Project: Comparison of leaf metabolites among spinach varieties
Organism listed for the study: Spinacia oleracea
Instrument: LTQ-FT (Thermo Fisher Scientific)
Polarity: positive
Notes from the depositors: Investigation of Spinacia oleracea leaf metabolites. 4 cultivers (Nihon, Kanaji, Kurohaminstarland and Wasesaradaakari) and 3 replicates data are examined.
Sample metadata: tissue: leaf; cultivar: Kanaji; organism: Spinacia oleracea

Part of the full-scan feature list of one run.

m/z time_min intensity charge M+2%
469.353 27.77 1.2e4 - -
532.704 27.81 4.7e4 2 -
142.097 27.81 3.1e4 - -
793.745 27.81 2.8e4 - -
714.771 27.81 2.0e4 - -
892.571 27.81 1.6e4 - -
1016.016 27.81 1.2e4 - -
663.374 27.84 3.0e4 - -
394.317 27.84 1.3e4 - -
1002.396 27.84 1.0e4 - -
374.160 27.92 4.0e4 - -
376.042 27.92 2.0e4 - -
378.030 27.92 1.7e4 - -
533.129 27.92 1.5e4 - -
649.337 27.98 3.9e4 - -
649.428 27.98 3.7e4 - -
267.551 27.98 2.8e4 - -
267.558 27.98 2.0e4 - -
267.549 27.98 1.5e4 - -
380.027 27.98 9.6e3 - -
536.119 28.01 4.4e4 - -
595.310 28.01 1.9e4 3 -
535.079 28.01 1.9e4 - -
535.131 28.01 1.7e4 - -
793.633 28.07 2.6e4 - -
1143.380 28.07 2.5e4 - -
595.393 28.07 2.3e4 - -
382.029 28.07 1.1e4 - -
809.430 28.07 8.2e3 - -
733.378 28.11 1.9e4 - -
988.502 28.11 7.8e3 - -
525.714 28.15 2.8e4 2 -
988.421 28.15 1.8e4 - -
609.264 28.15 1.4e4 - -
971.425 28.19 3.0e4 1 -
521.092 28.19 2.7e4 - -
378.041 28.19 1.4e4 - -
793.410 28.22 2.2e4 - -
714.070 28.25 1.4e4 - -
142.097 28.29 2.6e4 - -
